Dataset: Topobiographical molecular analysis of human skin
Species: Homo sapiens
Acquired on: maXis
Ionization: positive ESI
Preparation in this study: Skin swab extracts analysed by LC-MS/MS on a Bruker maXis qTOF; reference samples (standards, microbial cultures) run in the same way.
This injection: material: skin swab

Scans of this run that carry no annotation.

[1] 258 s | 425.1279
114.0391:40 125.0995:37 170.1610:33 187.1066:39 211.1557:37 213.0493:33 215.0243:35 233.1391:35 249.1791:35 270.1853:42 305.1261:35 306.2002:33 313.2116:35 326.2398:40 339.1599:51 347.1813:37 362.1270:39 408.2868:44 411.1078:42 412.0919:35 423.1959:44 423.2393:100

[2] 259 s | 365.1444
125.0951:20 142.0887:24 153.0885:23 156.1092:19 183.0711:24 201.1569:19 237.0981:21 247.1340:19 267.2002:22 285.1987:19 297.1190:21 302.6828:19 327.1856:17 331.1910:13 345.1935:27 363.2107:100

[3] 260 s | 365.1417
115.0136:34 133.0654:41 155.1122:41 163.0684:41 175.1032:48 178.9892:34 201.0949:43 237.0992:34 243.0954:100 347.2186:38 363.2029:59

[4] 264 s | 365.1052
96.0880:89 109.0983:93 123.1195:85 127.0753:85 135.0104:81 136.0565:100 137.0462:74 147.0054:81 151.0023:89 153.8175:78 167.0633:81 197.0054:78 205.0842:81 272.1728:81 277.1521:100 291.0878:81 301.7187:85 305.0257:74 307.0499:85 343.0892:81 363.1774:100 363.2150:85

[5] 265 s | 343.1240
105.0335:35 125.0213:28 133.0651:26 135.0454:30 153.0194:95 159.0442:18 163.0768:100 164.0826:25 178.9999:19 181.0127:40 199.0257:31 201.0539:27 214.0577:21 242.0588:34 255.0621:21 270.0551:20 285.0778:33 313.0753:49 314.0804:19 321.6741:18 328.0927:27 341.2769:21

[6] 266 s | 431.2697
98.9861:48 99.0632:48 139.0481:42 165.0419:44 176.1255:46 209.0637:46 227.1285:44 268.0363:44 272.0884:92 302.0827:52 325.0347:46 329.0642:88 339.0504:56 340.0619:71 341.0639:69 343.0414:69 351.0897:46 355.0833:60 372.0461:44 401.0849:100 429.2504:67 429.2792:44

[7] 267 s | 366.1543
143.1048:69 199.1122:66 201.0780:83 243.0970:100 327.1671:69 363.2019:52

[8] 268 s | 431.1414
123.1151:41 145.0964:43 165.0904:46 185.0862:48 189.1628:45 203.0677:41 211.8816:57 233.1179:41 270.2443:43 287.0526:89 311.1674:41 329.0656:100 339.0514:91 341.0608:50 344.0473:54 355.0468:68 357.0607:55 358.0602:68 371.0688:43 371.1837:45 401.0842:91 429.2626:80

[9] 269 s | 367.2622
107.0892:6 135.1236:6 137.1324:6 155.1470:5 189.1547:5 197.1339:6 199.1432:6 221.1105:8 243.0569:5 243.0926:5 265.1343:5 286.2744:5 309.2347:5 339.7867:6 365.1356:100 365.1923:5

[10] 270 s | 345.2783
105.0346:5 163.0771:18 226.2166:100 227.2199:29 345.2747:53

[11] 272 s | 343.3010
163.0750:31 164.0805:5 226.2151:8 240.2320:100 241.2353:21 343.2985:7

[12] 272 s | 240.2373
105.0346:41 107.0850:36 108.9944:32 127.0080:29 135.0842:30 160.9831:38 163.0725:100 164.0778:29 183.0980:30 183.1740:59 195.1735:35 196.9216:29 197.0165:38 218.0053:35 223.1638:29

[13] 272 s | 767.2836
97.0649:5 105.0721:6 123.0753:6 155.0602:6 163.1140:5 169.1098:6 173.1173:5 240.2317:8 241.2345:8 270.8394:6 287.1729:5 307.2741:12 363.1985:9 365.1362:100 365.2783:29 366.1411:22 366.2828:16 367.1369:7 395.0760:6 419.9182:6 425.1193:19 426.1249:6

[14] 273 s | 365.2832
126.0539:37 157.1235:19 191.1366:13 209.1095:10 240.2325:43 241.1665:13 241.2334:10 260.0406:10 262.2148:80 262.2542:14 263.2140:41 264.2122:10 271.2615:13 273.2068:10 307.2707:100 308.2750:24 341.1767:10 349.2106:10 354.2555:12 362.2669:12 362.7654:18 363.2623:11

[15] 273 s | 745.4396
183.1742:6 240.2323:100 241.2352:26 343.2939:62 344.2970:18 365.2776:5

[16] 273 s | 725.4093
183.1195:7 214.2641:7 240.2287:20 240.2750:8 244.1458:7 262.2173:11 268.1695:8 299.1855:8 301.2973:7 323.2681:100 324.2726:21 342.1984:7 343.2926:10 353.2234:8 355.2778:9 362.2707:9 365.2751:21 366.2888:13 381.2515:11 424.7228:8 463.5111:8 668.6138:7

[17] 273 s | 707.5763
126.0546:9 221.1379:10 240.2323:51 241.2324:14 262.2148:34 299.2975:7 301.2881:8 302.2852:8 307.1869:7 307.2718:50 308.2766:12 337.2624:7 362.2669:6 365.2753:100 366.2826:34 382.2433:8 417.2050:6 533.4073:12 533.9205:12 534.4171:10 614.3195:6 705.5435:8

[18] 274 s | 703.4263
129.0686:8 165.0929:8 166.0906:9 209.1067:8 240.2314:92 241.2348:16 262.2147:11 265.1729:9 281.1571:9 288.2047:9 301.2849:28 302.2920:15 307.2710:38 363.1378:8 365.2760:100 399.2547:10 442.2646:8 532.2941:10 533.9130:20 553.3411:8 561.2212:8 645.2458:8

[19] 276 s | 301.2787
240.2329:100 241.2375:16

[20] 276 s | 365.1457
121.0326:44 151.1072:51 167.1042:46 169.1226:44 211.1557:54 233.1572:44 240.2330:100 243.0999:33 299.1064:44 307.2760:44 309.1643:44 311.2022:46 326.2110:49 329.1189:46 346.2530:37 351.2197:44 363.1727:72 363.2169:56 363.2478:40

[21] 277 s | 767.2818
95.0849:5 177.1141:6 184.1108:7 258.1396:6 299.1613:6 309.0314:6 327.8756:6 363.1733:7 365.1356:100 366.1358:21 367.1402:7 387.2454:6 394.9081:8 395.0763:15 396.0824:14 402.0717:6 425.1190:37 426.1228:15 427.1207:7 461.1340:6 487.3163:6 564.8392:6

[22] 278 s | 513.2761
89.0593:42 137.0926:46 140.9982:42 155.1046:52 157.0968:58 165.0902:40 211.1238:50 221.1190:40 231.9474:44 301.1866:44 313.0110:44 341.2573:40 391.8876:42 404.2153:46 405.2312:46 407.2107:40 415.3105:48 425.1235:100 440.1179:42 461.0828:48

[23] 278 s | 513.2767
105.0680:74 144.0075:78 169.1226:81 207.1422:70 233.0753:96 234.0597:70 243.0131:74 247.2089:70 255.0886:74 279.1471:74 355.1053:70 367.2028:74 369.1507:70 425.1256:70 458.2717:100 468.0979:93 478.2956:70 479.3502:63 484.2316:70 495.2944:74 510.3427:70 511.2909:70

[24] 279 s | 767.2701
335.0525:11 365.0997:66 365.1342:39 366.1068:14 366.1415:10 367.1024:7 395.0750:31 396.0794:8 425.1199:100 426.1228:26

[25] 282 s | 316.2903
105.0331:9 149.0596:14 149.1367:5 150.0616:16 165.0597:5 171.0544:5 189.1709:7 195.0485:5 250.2511:7 251.2553:14 263.2360:11 263.2675:6 269.2614:5 279.2006:5 280.1281:5 280.2632:100 281.2651:19 282.2763:9 283.1643:5 298.2726:16 301.1938:5 316.2860:7

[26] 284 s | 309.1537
107.0487:62 108.0527:68 119.0514:75 133.0653:82 137.0640:51 147.0438:52 147.0826:52 161.0607:92 162.0682:73 169.1012:57 180.0868:67 185.0978:86 190.0772:54 213.0896:57 216.1161:54 229.0883:56 235.0767:100 249.1299:54 255.1007:56 267.0975:52 277.1216:92 307.1880:52

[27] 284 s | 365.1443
133.0722:91 223.1371:59 243.1032:100 245.1783:62 263.2340:65 283.1041:76 289.1881:38 303.2054:71 362.8690:59

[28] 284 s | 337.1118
147.1163:75 149.0614:71 150.0656:86 152.0595:71 157.0877:64 165.1338:100 177.0931:86 221.9537:79 224.0706:86 227.1733:71 257.2430:71 281.0506:79 296.1226:71 297.1910:68 299.0584:68 322.2198:71

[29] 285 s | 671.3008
146.0954:51 155.0749:57 171.1400:65 201.1173:51 221.1486:87 227.8838:73 261.0449:62 280.1478:65 287.1660:54 314.2010:57 357.2026:65 369.1865:57 389.9183:100 406.3005:54 443.0968:59 504.2571:62 513.1896:57 607.6309:81 650.3157:76 663.3647:59 668.5621:59 669.2815:81

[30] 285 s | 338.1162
107.0808:58 122.9782:58 147.1185:58 151.0950:76 152.1060:64 155.1045:61 183.0279:76 221.1486:67 236.1570:79 246.1004:61 252.1535:100 270.0251:79 273.1442:67 336.2443:79

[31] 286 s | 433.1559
140.0555:5 165.0601:6 233.0804:5 287.0550:6 289.0720:9 317.0663:10 327.0533:8 329.0640:13 339.0458:8 341.0622:5 343.0403:5 345.0638:11 357.0579:6 373.0548:5 374.0640:5 387.0714:8 388.0815:5 416.1049:5 418.1258:9 419.1175:5 431.1322:54 433.1501:100

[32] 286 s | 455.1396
139.1089:21 141.1116:25 161.0915:22 170.8230:21 171.1089:22 296.8482:22 297.2046:22 298.1547:21 379.2455:19 391.0617:20 419.3193:23 425.0823:28 435.0982:20 438.1003:24 439.2010:20 440.1075:100 441.1090:47 452.2672:20 453.1182:49 453.2537:17

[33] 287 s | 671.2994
133.0882:74 177.1083:37 219.1311:37 288.1677:34 309.6891:34 323.0625:37 351.1751:37 366.0229:40 390.1895:35 394.0713:43 408.0539:35 418.0461:35 456.1420:66 650.3028:38 651.3016:43 660.9045:52 663.8825:58 667.3345:57 668.1915:77 668.6946:100 669.1954:63 669.7122:58

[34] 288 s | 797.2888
173.1278:7 212.1276:7 238.1165:6 277.1446:6 344.0619:6 344.2168:6 362.2065:7 365.1372:100 366.1389:36 367.1428:12 404.1077:7 422.0597:7 425.0922:20 426.0918:12 446.9515:6 455.1315:52 456.1421:9 473.1487:9 475.0404:6 503.1331:6 575.8978:6 668.1954:11

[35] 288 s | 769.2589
151.0731:9 177.1109:10 191.1119:11 334.2512:9 335.2200:54 336.2285:30 337.1050:100 337.2418:9 338.1076:12 339.1124:12 339.2079:9 372.2184:11 397.0943:10 425.0849:17 455.1335:33 456.1308:17 478.1046:9 525.0670:9 560.3456:9 570.0871:9 735.4208:9 766.4077:13

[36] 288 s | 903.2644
157.0869:7 207.1161:6 211.0950:8 248.0035:6 288.2984:7 379.1777:6 438.1849:6 470.1045:6 471.1037:100 472.1061:22 472.1586:7 472.2926:6 473.1022:20 475.3000:6 485.2121:7 489.2451:8 687.3060:6 698.2479:7 714.8467:7 721.6776:7 820.7767:6 887.2009:6

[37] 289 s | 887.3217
425.0865:21 455.1321:100 456.1342:18

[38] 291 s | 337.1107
97.9916:47 119.0851:49 127.1133:51 135.0403:47 155.1072:45 171.1376:47 176.0711:57 182.1281:43 207.1219:49 233.1921:45 236.0716:49 236.1846:49 239.2007:49 278.2113:45 290.8875:45 301.1558:55 316.2874:49 317.2817:45 319.2040:45 334.3078:51 335.1834:81 335.2185:100

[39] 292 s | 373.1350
135.0380:42 149.1366:39 153.0195:41 177.1638:36 181.0163:36 207.0475:37 220.0443:36 251.0656:51 255.0601:39 267.0572:42 275.0534:37 278.0952:39 283.0471:41 299.0592:44 299.2508:37 300.0609:42 315.0892:59 324.0722:37 339.0867:66 357.0975:58 358.0955:100 371.2288:53

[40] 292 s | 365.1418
105.0680:54 110.0710:95 147.0414:64 149.1269:49 156.0778:100 167.1042:56 187.1066:56 232.1384:54 243.1033:59 273.9960:49 290.1216:51 321.0750:59 348.2713:56 349.2217:56 363.1378:51 363.2115:36

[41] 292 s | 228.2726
128.1194:70 143.9575:62 147.1186:65 149.0589:59 163.9362:100 169.1252:57 182.1630:51 186.9624:62 204.0688:59 209.1526:59

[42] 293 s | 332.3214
98.9834:34 105.0347:25 106.0342:15 107.0829:17 123.0775:12 138.0674:12 144.9324:16 149.0598:100 153.0195:16 174.9901:13 175.1505:14 176.9908:38 241.0739:12 270.2756:14 272.1070:14 275.9873:14 285.0778:16 291.0876:16 292.1366:14 294.3098:14 309.6680:16 311.0515:14

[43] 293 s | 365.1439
107.1035:96 108.0685:79 115.0562:79 207.0991:79 217.1226:92 227.1403:83 244.9479:79 248.1665:92 250.1844:79 257.0612:88 268.1304:100 279.0708:100 309.2238:100 321.2034:79 325.0380:100 347.1517:83 363.2325:92

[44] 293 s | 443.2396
116.0843:9 136.1167:11 138.0347:9 154.0172:9 167.1505:12 306.1863:9 307.2273:8 315.0934:9 354.0834:9 355.1111:21 371.1456:13 373.1357:10 385.1719:18 386.1666:13 395.1732:9 399.1697:100 400.1782:48 401.1745:11 401.2631:9 414.1974:13 423.3677:9 440.2308:9

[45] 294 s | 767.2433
365.0641:19 366.0638:7 395.1101:100 396.1136:26 397.1150:6

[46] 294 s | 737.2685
111.0066:8 123.1195:8 131.0890:8 148.0510:9 249.1447:8 284.0718:10 310.9641:8 357.6766:9 364.2110:8 365.0659:40 365.1366:100 365.2003:13 366.1425:30 367.1380:12 367.1823:9 395.1110:72 396.1099:27 397.1110:8 486.2905:10 498.9368:8 600.9507:8 673.3832:8

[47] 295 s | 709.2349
139.0762:8 167.1018:8 193.1264:8 207.1192:8 334.2067:7 335.2074:8 337.1037:100 338.1097:23 365.0648:31 365.1382:20 365.1869:7 366.1317:7 383.9666:8 395.1098:69 396.1147:16 450.2700:8 451.1690:7 460.2727:7 462.0189:7 564.6888:8 647.3439:7 652.2599:10

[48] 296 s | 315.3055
105.0355:10 123.1151:8 136.0727:10 136.1191:9 141.0526:10 149.0600:47 181.1181:8 219.2106:10 227.1853:9 244.2080:9 253.1429:10 254.2481:100 255.2499:43 256.2535:9 262.2608:9 280.2621:27 297.2767:12 297.3007:10 298.2733:44 299.2802:12 313.1661:9 313.2058:8

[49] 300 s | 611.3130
117.0910:70 125.0972:74 166.9244:70 172.9342:74 209.0003:70 217.0669:100 228.0742:56 247.1246:93 252.1757:96 279.1704:70 297.8355:81 338.0587:78 351.1349:78 359.1857:70 401.2132:48 440.2766:85 453.2825:81 457.2914:89 600.8430:81 609.2101:70 609.3121:74

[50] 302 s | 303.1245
104.0598:7 117.0568:8 151.1148:7 181.0824:8 196.0969:8 198.0114:7 240.2306:8 241.1514:9 241.2389:8 243.1003:7 250.1847:8 264.1802:7 279.1177:7 285.2809:5 293.1165:8 303.1205:100

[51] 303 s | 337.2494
113.0943:76 115.1075:66 137.0905:66 175.0744:86 195.1152:66 213.1105:72 223.1342:76 236.0657:76 253.2410:66 301.1802:76 319.2398:76 321.1680:69 335.2127:100 335.2830:83 335.3485:72

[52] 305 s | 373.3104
149.0639:4 254.2480:100 255.2504:20 373.3074:69

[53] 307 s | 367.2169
108.0892:7 111.0736:6 124.9928:6 135.0865:5 147.0415:8 157.1079:6 191.1724:5 203.0959:5 211.1067:10 227.1343:6 297.0573:6 301.2007:6 321.2145:5 348.2359:5 351.2161:5 365.1363:100 365.2260:10 367.2122:16

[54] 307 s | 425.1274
103.0965:22 159.9932:24 181.1233:23 203.1100:22 204.0887:31 227.0563:29 233.0662:23 270.8621:23 311.1987:24 327.2281:30 328.1314:28 338.2159:24 358.9973:25 386.3637:29 395.0761:40 405.1473:23 410.0910:66 411.0941:40 411.2649:25 422.3386:100 423.2673:38 423.3412:91

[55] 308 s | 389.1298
153.0908:50 156.0719:48 157.0669:48 169.0130:71 189.0560:62 197.0097:48 200.8693:57 215.0205:50 216.0225:52 218.0522:90 235.7753:52 273.0490:52 285.0777:48 286.0520:55 316.0565:57 327.0411:48 343.0416:74 343.9770:55 355.2889:50 357.9546:67 359.0742:100 387.3621:55

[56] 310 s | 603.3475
97.1014:10 107.0861:7 125.0969:8 135.0820:5 153.0929:9 171.0993:10 227.1287:49 228.1322:9 245.1408:7 365.1331:5 379.2118:6 397.2222:57 398.2262:12 415.2337:100 416.2345:34 417.2391:7 549.3042:11 567.3161:51 568.3225:11 569.3198:6 585.3267:50 586.3309:15

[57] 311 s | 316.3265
99.0809:14 100.0749:15 105.0343:28 106.0863:29 119.0808:14 125.0995:14 129.0528:15 135.0773:17 149.0611:100 150.0598:21 159.0115:16 159.0666:15 181.1234:16 191.0844:14 205.1923:15 212.9855:14 220.2213:15 226.0689:17 232.2111:16 255.2030:17 269.2715:21 298.3127:19

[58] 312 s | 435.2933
103.0533:45 105.0725:27 119.0856:100 121.0409:27 135.0834:59 145.1000:31 195.1151:33 201.1851:31 207.1048:38 209.1469:33 215.9320:30 233.0754:36 239.1454:30 256.1218:30 287.1999:31 319.1862:31 393.1483:34 400.2283:33 410.1288:31 416.2067:45 433.2052:30 433.2547:28

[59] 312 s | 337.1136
111.0483:11 111.1154:13 135.0425:11 170.1246:13 179.1406:13 220.1031:10 234.0930:11 241.1107:13 243.2083:12 259.1622:7 270.1949:10 279.1038:10 279.1536:11 304.2999:11 305.2856:10 309.1816:10 313.1201:11 317.2106:9 320.2560:10 322.2836:12 335.1763:10 335.2209:100

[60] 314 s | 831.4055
109.1085:5 149.0904:5 177.0923:6 201.0891:5 223.0835:5 239.1176:5 334.9696:6 339.1342:6 382.1179:5 384.9914:5 417.1881:100 418.1939:28 419.1904:5 437.1951:12 438.1905:8 439.2033:6 469.3031:5 535.7535:6 559.3057:6 621.3563:5 793.4179:5 812.4592:5
